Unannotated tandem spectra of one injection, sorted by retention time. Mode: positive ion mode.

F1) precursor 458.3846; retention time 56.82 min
88.0951  33
127.1151  100
138.9960  25
149.1461  17
153.0740  16
165.1110  15
171.1140  22
181.1850  40
203.0560  60
216.1140  22
216.9890  29
217.8750  19
229.1330  24
229.9121  17
240.2031  19
241.2700  26
249.1661  16
272.0020  18
296.9580  20
302.0140  17
303.2410  15
311.0251  32
313.0170  18
328.8740  19
330.1960  23
333.0280  24
340.0861  44
358.6710  23
362.7941  29
376.3690  16
386.2161  35
423.2170  22
440.0240  16
440.8570  23
441.2600  53
449.3100  21

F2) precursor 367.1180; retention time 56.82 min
56.9641  4
58.9770  12
98.0911  3
101.0940  100
111.0591  5
130.8930  3
134.0390  5
198.1550  7
225.8070  4
227.0721  8
230.0081  4
243.0431  5
244.0191  18
245.1131  11
255.0291  4
340.1521  4
351.2050  4

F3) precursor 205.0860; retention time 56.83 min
56.8920  17
78.9680  16
86.1080  13
86.9441  13
87.9541  13
90.0240  13
94.0030  14
97.0410  19
100.8821  30
101.9731  27
115.0731  47
118.9200  61
119.9740  80
120.8920  23
122.0940  26
123.0300  22
125.1400  17
129.8901  20
132.8720  20
134.9530  12
135.9201  23
136.9200  17
140.1060  16
143.0470  16
146.0150  26
147.9890  23
148.8240  34
149.1740  13
149.8570  100
152.9770  13
159.8910  14
169.8301  12
177.8410  40
188.2170  29
189.0810  12
190.9380  29

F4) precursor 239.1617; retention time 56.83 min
54.9880  9
56.9991  19
58.9520  8
66.9150  4
69.0820  9
71.0781  5
73.0921  35
81.1010  11
85.0570  5
89.0301  21
91.0590  58
95.0750  14
104.9660  26
107.0641  4
109.0280  10
112.9631  3
118.9891  6
121.0401  4
123.0371  10
133.0961  10
135.1540  4
135.9710  3
137.0000  6
151.0240  4
154.8701  5
163.0440  8
164.9801  5
166.9620  6
178.9970  4
182.2130  4
183.0720  11
210.8750  5
215.8090  3
221.1150  100

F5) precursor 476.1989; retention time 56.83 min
72.9881  17
86.0330  27
148.8981  46
149.9870  28
150.9171  18
167.0310  68
167.9471  42
168.9160  35
221.0931  64
223.8730  28
225.1381  46
225.9781  38
227.0450  54
228.1141  61
229.0721  21
238.9780  36
239.8080  30
240.2461  48
240.9830  100
242.1700  74
283.0390  19
284.8640  20
296.0480  31
297.1480  24
298.0760  62
299.0291  39
299.3640  27
300.0190  77
300.9920  77
301.9791  50
356.0201  35
358.1311  29
369.2390  18
370.9980  28
371.3180  22
372.1481  88

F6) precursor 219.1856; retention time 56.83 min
77.0061  16
95.0711  100
105.0100  14
141.0441  32

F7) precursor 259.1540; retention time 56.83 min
56.9830  46
58.8960  13
69.0911  24
71.0290  37
83.0180  18
94.9581  24
97.1170  15
99.0520  26
105.0230  25
111.0030  46
119.0850  15
123.0280  15
125.1021  15
129.0411  57
131.1450  13
134.9600  22
149.1111  24
159.0111  21
160.9991  19
163.0990  27
170.9861  18
173.0490  17
174.9551  48
177.1380  14
179.0340  13
185.0470  24
189.2040  30
198.0300  12
199.1151  19
203.2090  14
214.8700  17
215.1971  20
217.0730  100
217.9090  14
220.8521  17
241.0310  49

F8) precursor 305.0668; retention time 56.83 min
54.9940  8
69.0691  39
70.9530  6
80.9441  3
99.1130  7
105.0161  3
111.1101  100
113.1291  30
119.1231  3
121.1490  4
123.1161  4
143.0630  5
160.0290  36
169.8340  4
172.0030  8
187.8601  7
188.1641  6
199.2241  4
215.1481  6
215.9931  21
218.7930  3
233.9800  6
243.8841  4
258.1110  7
270.9460  5
275.9720  8

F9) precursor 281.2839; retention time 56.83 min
56.9500  57
58.9400  15
67.0280  17
69.0411  24
71.0000  22
72.9651  61
81.1171  17
83.0301  21
85.0760  31
91.0380  84
92.8760  10
97.0561  19
104.9771  17
107.0360  12
109.0981  38
113.0420  9
121.1330  10
123.0260  20
149.0511  23
150.0921  21
150.9821  42
175.1821  11
183.1570  10
207.1671  10
209.0040  15
220.9951  12
221.8511  10
222.9691  10
225.0370  19
229.1210  10
253.0281  11
263.1410  23
264.8740  27
265.2450  34
267.0970  100
269.0471  12

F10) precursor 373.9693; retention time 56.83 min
59.9551  15
72.9780  28
75.0871  23
86.0510  11
90.9800  35
94.0560  15
126.9601  12
129.1620  20
149.1301  16
169.0831  10
181.9760  20
206.8081  17
209.0740  13
213.1071  61
218.0341  13
224.9840  11
226.2191  12
244.0011  20
250.8851  48
269.0090  18
276.7840  20
285.9410  48
286.8600  35
287.3040  20
287.8630  100
288.2590  13
302.9901  13
303.9750  11
316.1800  17
321.0210  13
356.1530  15
356.7791  13
357.9570  47
359.4360  27
359.7950  84
369.2570  10

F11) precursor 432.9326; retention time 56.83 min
74.9580  4
98.9881  100
208.9411  17
210.9250  20
322.9901  3

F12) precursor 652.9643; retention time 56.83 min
246.9990  17
256.0231  25
275.1551  33
291.1270  22
320.6760  15
357.0750  15
366.6710  15
376.0150  14
384.2060  21
385.7161  49
386.1481  24
386.7650  15
402.1351  16
416.3011  19
425.6790  12
426.6720  13
427.8020  25
434.0630  12
449.9771  17
469.7671  34
470.3900  14
484.8441  47
489.8180  16
501.9310  17
511.8980  100
515.5021  22
527.3080  24
529.2620  18
541.4261  17
554.0081  72
555.0550  12
582.0391  26
585.2161  16
594.3041  27
608.2881  24
642.3621  13

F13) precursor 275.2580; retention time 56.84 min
56.9840  41
69.0110  26
70.0201  14
70.9840  19
80.9910  12
82.9730  12
85.0290  25
93.0440  16
98.0750  14
104.9861  100
107.0990  17
108.9560  42
119.1101  19
121.0280  22
122.9690  36
129.1240  36
132.9450  16
135.0711  38
144.9341  23
147.0741  14
149.0131  22
161.1351  19
162.9431  19
173.0950  33
177.2070  23
179.0071  17
187.1651  23
195.9041  16
196.8380  34
201.0920  17
203.7730  14
215.1421  22
229.1041  23
243.1630  14
257.1300  85
258.1481  13

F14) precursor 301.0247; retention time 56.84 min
54.9591  31
57.0740  30
57.9440  17
68.9640  28
81.1061  20
95.0260  17
97.0190  17
98.9910  55
109.0321  31
113.0180  58
118.8570  17
121.1261  23
123.0580  21
132.9951  19
135.1300  16
163.0200  22
169.8951  16
197.1601  36
200.8140  22
211.0090  64
213.0840  19
214.9900  51
215.8650  24
216.1800  19
217.7551  20
218.9420  50
226.0631  16
241.9760  58
245.0050  19
254.9871  100
259.7880  32
273.0820  20
282.7890  58
283.1460  59
284.0800  18
285.0661  51

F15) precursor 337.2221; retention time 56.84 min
57.0321  32
58.9550  54
83.0961  37
85.0271  18
87.0670  100
94.9971  17
102.9420  15
108.9640  16
112.0650  14
123.0990  15
128.1011  11
132.9520  24
134.8700  21
137.1291  22
154.8640  18
161.0770  11
162.8770  11
173.1730  34
190.9920  11
207.7980  12
216.9160  19
221.2350  14
227.1090  15
234.9560  22
242.0341  26
249.1610  28
258.0701  16
273.0041  16
276.7791  15
277.1230  31
278.1851  30
291.1650  19
294.8430  12
308.7810  50
309.1770  11
318.9240  40

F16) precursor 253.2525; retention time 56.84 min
54.9010  8
57.0221  56
59.0670  10
68.9311  16
71.0450  7
81.0960  21
83.0020  25
85.1140  15
95.0830  21
97.0000  12
99.0080  100
106.9780  12
109.1250  19
111.0300  8
113.0950  15
119.1450  5
121.1370  6
123.0030  24
135.1471  9
140.9850  72
147.0571  14
149.8550  6
151.1080  23
164.9551  6
171.1321  5
172.9031  5
179.0330  33
192.0301  6
195.1821  7
197.1530  85
207.2061  14
211.0250  11
217.0630  18
224.9270  7
235.1940  14
236.1260  5

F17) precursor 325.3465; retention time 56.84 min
54.9560  17
56.9690  100
57.9050  7
58.9040  7
68.9550  46
70.9700  34
83.0111  46
85.0290  38
97.0561  21
101.0110  11
111.1380  14
116.8540  8
123.0751  25
124.9170  14
133.0770  7
137.1570  19
139.1410  7
154.9810  8
168.0700  8
187.0720  9
190.9380  19
213.0861  7
214.8670  8
222.9830  16
226.9690  8
229.2741  14
237.2800  7
257.0970  11
264.0270  10
279.2881  13
281.1400  11
283.1260  9
291.0050  7
297.1140  11
307.0211  28
308.0661  11

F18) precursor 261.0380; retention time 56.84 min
54.9380  10
56.9521  15
81.0540  9
85.0621  9
86.0430  8
97.0960  9
109.0191  12
112.1230  7
113.1130  9
115.0540  5
121.0180  6
123.1531  8
129.9691  7
131.0970  7
131.9260  9
135.1680  9
146.9791  6
149.0190  15
158.8690  7
159.9220  100
169.9780  10
172.0390  10
177.9940  5
187.0820  7
187.9171  12
201.1291  11
214.8320  7
215.2340  6
215.9690  66
217.0031  5
218.0041  5
219.0380  18
232.0351  7
234.0190  15
243.1110  23
243.8520  13

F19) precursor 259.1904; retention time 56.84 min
54.9220  51
56.9850  60
67.0201  19
69.0730  17
81.0661  26
85.0001  15
99.0281  46
101.0261  68
105.1260  18
111.0520  52
121.0250  23
122.9180  17
127.9290  17
129.0121  61
141.8981  17
146.8640  19
157.0250  66
161.0770  34
163.0291  15
175.0150  43
183.0470  21
185.1151  37
188.9850  19
197.9840  18
201.0050  15
202.9981  58
207.0161  14
212.9140  27
214.8350  33
216.9890  100
220.8140  18
221.2140  15
222.9600  14
230.8511  43
234.7560  23
241.1770  22

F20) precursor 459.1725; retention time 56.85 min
73.0421  29
90.9370  30
129.0720  7
147.0260  4
149.0860  45
149.9900  27
163.0060  6
166.9670  47
168.0240  18
211.0401  7
221.0790  34
222.0081  29
222.8451  5
225.0350  100
225.9720  55
227.1030  19
227.9941  5
229.8651  6
239.0880  61
239.8790  28
240.2560  50
242.9641  7
246.1180  5
281.8530  6
284.8440  7
286.1481  9
295.9640  12
296.3361  11
299.0450  52
300.0851  52
313.9771  10
360.3100  6
370.1371  25
387.7870  5
425.2620  6
442.1790  5

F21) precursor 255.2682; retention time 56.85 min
54.9610  20
56.9490  100
67.0301  7
69.0190  43
70.9640  32
83.0520  39
84.9491  18
90.9890  14
95.0860  29
97.1150  40
98.9840  14
106.9951  11
111.0271  16
113.0290  15
114.1080  18
121.0280  21
123.0351  19
125.0570  17
132.9931  11
135.0860  14
137.0590  13
141.1441  8
142.0921  32
145.0091  10
149.0151  14
154.9711  8
161.1030  9
167.1840  7
179.0351  7
180.8660  12
195.1890  17
198.0410  13
199.0591  14
208.8610  9
227.0251  10
237.2720  9

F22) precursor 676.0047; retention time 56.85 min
70.0831  10
124.1650  24
315.0951  19
354.8871  15
355.7691  38
372.0270  9
381.8570  12
383.4160  27
383.9111  64
398.7621  38
399.8460  21
425.7821  53
426.4920  13
440.7680  22
450.1390  12
458.7670  19
467.7801  100
477.7740  12
481.0961  9
482.2601  17
482.7270  39
486.4200  14
496.1411  17
498.4191  11
509.8360  16
510.1820  39
523.8030  14
525.0140  68
526.0320  13
551.7280  43
552.0630  41
558.4050  19
575.1440  13
579.1741  15
583.9940  19
620.9450  11

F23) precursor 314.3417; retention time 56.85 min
54.9650  52
57.0070  6
91.1060  100
92.0640  52
99.0480  7
148.9700  43
149.9500  28
225.0891  60
226.1350  4

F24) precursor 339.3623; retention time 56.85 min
56.9510  100
69.0860  73
70.9250  50
81.0050  20
83.1130  66
85.0950  45
86.0000  22
97.0520  72
111.0780  37
115.0981  12
121.0541  20
125.9421  15
133.1300  16
137.0360  12
147.1110  12
155.0830  18
162.8871  20
169.9630  35
171.9520  17
175.2130  18
177.1720  18
189.0430  18
197.8940  22
215.9681  21
226.1571  52
229.0250  15
242.0850  33
243.1080  16
243.9140  19
246.8600  16
251.0511  15
252.8570  19
253.2370  12
265.0830  12
279.1980  27
309.0910  18

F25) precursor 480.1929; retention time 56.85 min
59.9030  32
86.0190  32
149.0421  33
150.0190  34
161.0140  20
167.9920  20
169.1360  45
223.0370  94
225.2110  39
227.1340  80
227.9720  16
238.8600  19
240.0491  40
240.9811  36
282.9470  17
297.1620  34
298.0830  37
299.2670  64
300.8970  100
301.2990  36
301.8361  16
302.9601  29
312.9351  24
356.8810  20
359.0480  25
364.2110  16
368.9680  36
372.1530  27
373.1060  53
374.2881  22
396.6911  16
427.4281  17
434.1501  17
445.0481  15
462.2750  36
462.8610  18

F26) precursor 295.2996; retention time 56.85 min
56.9530  4
73.0441  21
91.0571  27
225.0181  100
226.9821  16

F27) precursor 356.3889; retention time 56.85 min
56.9270  46
68.9540  5
71.0861  9
72.9601  89
73.9500  16
81.0050  6
83.8861  5
85.0770  8
90.9591  65
92.0431  11
107.0420  5
141.0000  4
144.9620  6
148.9100  4
161.1461  23
165.0810  7
176.9770  10
193.1050  6
218.8311  9
226.0621  8
227.2330  5
227.9550  6
249.1700  14
253.0371  9
264.9450  5
268.9271  11
269.8980  19
270.2060  6
272.2520  5
284.9761  23
286.0561  100
309.9940  7
313.1140  4
321.1900  5
338.1570  15
339.3290  8

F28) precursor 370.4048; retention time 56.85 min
57.0361  8
70.9511  7
72.9311  8
85.0260  4
85.8910  3
92.0980  5
99.0970  4
101.0591  3
111.0610  6
121.1071  4
123.0410  3
141.9330  4
149.0071  84
149.9590  57
152.1301  4
166.1610  4
166.9191  53
167.9951  42
225.9060  4
226.2331  5
239.9610  3
280.9270  11
281.9110  13
284.1411  8
284.8280  4
297.9280  4
299.0280  38
299.9680  100
310.1071  5
327.0451  6
328.0960  24
351.8580  4
354.7710  4
356.9570  14

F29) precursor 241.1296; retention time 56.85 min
54.9030  67
56.8941  100
69.0110  62
71.0211  40
81.0200  22
83.0230  67
84.9990  31
90.9450  28
92.9430  23
95.0900  45
99.0091  20
99.9291  25
105.0750  29
107.0431  19
109.0280  45
111.0460  28
114.0701  24
121.0520  28
123.1640  17
125.0910  18
127.1051  29
134.9860  22
154.1600  15
155.1440  32
156.9380  18
159.0050  27
164.8380  14
167.0990  14
184.1070  18
185.0090  22
195.1030  17
196.8980  38
197.9401  16
199.0510  43
212.9200  19
223.0990  80

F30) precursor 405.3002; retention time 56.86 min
57.0610  29
68.8881  27
70.0261  28
71.0111  100
85.0360  68
91.0300  62
100.8510  21
149.0140  72
160.9560  21
163.0161  24
167.1130  21
167.9370  34
168.9270  51
193.0530  25
210.1570  27
223.0620  63
225.0060  38
225.9341  100
226.2880  25
226.8981  93
227.8791  93
240.0460  64
241.1441  88
242.0270  66
269.3050  36
297.2831  23
298.0490  80
299.1850  34
300.1461  77
301.0231  54
301.9180  57
315.1351  30
316.0551  51
331.8390  32
359.1930  33
363.0750  25

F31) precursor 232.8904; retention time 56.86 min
56.9250  27
58.9210  23
68.9360  13
81.0280  11
84.9960  57
94.9560  9
100.0890  10
103.0361  12
104.9140  22
107.0871  11
108.9300  7
119.1210  15
120.9560  9
132.9631  21
144.9680  66
148.8600  8
149.9580  7
150.9180  8
159.0910  21
160.9890  60
162.9990  100
170.9520  17
172.9520  10
175.1230  7
176.8020  11
177.1300  22
178.9311  26
187.0071  32
188.9601  8
191.0690  16
194.8150  42
203.0820  16
205.1650  12
215.0060  26
217.1040  43
219.1070  94

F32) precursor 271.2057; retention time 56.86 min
54.9160  31
56.9300  44
57.9000  17
68.9410  15
70.9570  12
80.9430  30
85.0520  11
88.0930  55
95.0660  44
98.9491  30
99.9640  12
101.1290  16
109.1160  18
113.0791  12
117.0050  14
121.1631  17
123.1670  35
129.8350  12
130.1440  25
130.9560  11
142.0690  100
145.0350  13
147.1261  19
159.1020  22
168.8410  17
171.0141  16
198.8000  20
201.1371  27
209.8540  12
211.0910  18
215.0621  13
219.0410  14
224.9761  13
226.0370  12
227.0480  10
229.0240  81

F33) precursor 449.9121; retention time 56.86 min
72.9240  19
85.9611  17
90.9590  8
99.0070  100
120.0460  7
129.1510  12
140.9810  9
179.0911  7
199.8020  9
208.8760  41
209.2101  14
209.9450  7
210.8830  78
216.2510  9
250.7900  7
260.2281  7
262.8091  10
266.9350  10
284.9171  11
285.2980  19
286.2341  13
305.0181  8
312.0431  14
320.9791  17
323.1230  29
333.2430  10
341.7920  15
343.8740  8
344.9850  13
355.0530  46
362.1290  33
364.1040  12
376.3750  11
395.8560  7
399.7081  9
406.4871  7

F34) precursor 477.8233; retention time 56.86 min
73.0830  37
90.9770  29
93.0080  30
149.8610  29
166.9431  70
167.9920  35
168.9950  41
220.9681  100
221.9080  45
223.1330  64
224.0530  56
224.8951  61
226.0260  43
227.0060  42
228.0560  25
239.0261  80
240.7341  49
241.2010  31
242.0760  42
271.2241  27
296.2870  54
297.1991  74
298.1691  72
299.8760  60
300.2620  75
301.8900  99
310.0410  38
316.2691  41
356.9810  27
357.9720  63
369.1851  30
371.1090  29
371.6731  34
372.1041  59
447.3450  35
469.6851  65

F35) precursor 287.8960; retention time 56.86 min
54.9020  27
68.9770  35
99.1350  69
119.0291  26
130.9970  18
149.0241  33
155.8231  18
159.8260  17
161.8900  47
163.0690  100
164.8701  27
178.2000  21
189.0500  19
209.7540  17
213.7570  24
215.8380  28
216.1441  27
216.8130  24
217.1611  53
219.0790  37
229.8880  31
232.9890  55
234.0670  33
235.0281  20
236.2191  32
237.1020  27
243.8300  26
245.1691  23
247.0701  23
252.0181  25
253.0610  17
260.1510  29
264.9170  19
270.0461  25
271.0340  17
272.0180  19

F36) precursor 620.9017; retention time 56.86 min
89.9180  9
115.9101  15
226.9930  11
256.9350  10
320.0880  14
342.8271  26
343.9770  13
358.7260  19
373.6860  13
375.9140  24
398.0251  10
399.7551  12
403.0301  15
405.3581  10
412.4550  21
412.8300  54
421.7970  11
422.9810  14
427.8380  24
428.2720  17
434.8080  20
441.6960  21
454.7461  54
483.9640  35
487.5420  9
496.8891  34
498.0951  17
511.8800  100
521.2010  17
526.0430  32
530.3011  10
539.0210  75
543.3580  10
554.1741  11
563.3850  16
587.0251  19

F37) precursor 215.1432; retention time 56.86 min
54.9660  28
56.8940  10
67.0900  4
68.9890  13
71.0110  14
73.0150  7
80.9460  11
83.0050  10
84.9800  6
95.0611  12
97.0680  6
99.0600  19
100.1210  51
101.1110  6
104.9310  4
109.0911  16
111.0951  11
111.9220  5
113.1240  4
116.9010  9
121.0161  100
123.1350  14
127.1220  8
128.0000  23
133.9510  4
141.1470  5
153.8860  4
155.0641  5
157.1531  5
158.9310  19
168.1621  8
173.0710  8
180.0291  26
186.9090  8
196.9591  4
198.2190  5

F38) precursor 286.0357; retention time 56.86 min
57.0510  8
85.0380  9
86.0050  5
98.9980  3
110.9980  3
114.0961  5
125.1190  3
132.9490  7
142.1150  4
143.1181  3
144.9940  44
153.1880  4
159.8710  14
160.9560  41
162.9250  62
170.9220  8
171.9091  7
173.0141  11
179.0830  10
187.0410  4
197.1401  4
214.8670  11
216.9560  37
219.0100  100
226.0090  10
231.9711  3
235.0481  4
244.0280  16
245.0020  31
263.0670  14
269.9041  13

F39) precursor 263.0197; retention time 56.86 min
56.9761  7
68.9711  6
80.9470  9
82.9881  4
86.0280  4
94.9830  6
97.0411  5
101.0161  6
113.9140  11
118.9810  6
121.0950  6
122.9930  6
131.9740  5
135.1331  6
145.0090  66
159.0191  6
159.9040  7
160.8940  40
162.0320  46
162.9720  100
171.1050  11
171.9600  18
173.0750  5
173.9470  12
178.9901  12
187.1590  4
189.2300  8
203.0170  5
215.0431  9
217.0120  45
217.9370  34
218.9760  57
221.0051  7
235.9401  7
245.0110  29
246.1060  9

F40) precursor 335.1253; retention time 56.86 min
57.0100  6
71.0360  7
83.0980  7
97.1310  6
101.9990  6
107.0541  6
115.9160  6
120.9490  44
123.0380  8
133.0280  11
138.9790  8
148.9960  100
158.0121  5
162.9620  5
195.0540  7
197.0120  5
203.1580  9
209.0480  5
217.1320  8
219.1221  8
225.8391  6
227.8930  10
233.0341  8
238.8970  7
243.0871  6
247.0041  6
248.8981  10
263.0551  7
266.9800  7
272.1011  6
277.0620  10
289.0220  8
299.2480  8
306.9260  8
307.8951  5
317.1880  11

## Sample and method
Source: Homo sapiens
Acquired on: Orbitrap Eclipse
Material: plasma (NIST SRM 1950 reference material)
Method: MS/MS in quadrupole linear ion trap
Title: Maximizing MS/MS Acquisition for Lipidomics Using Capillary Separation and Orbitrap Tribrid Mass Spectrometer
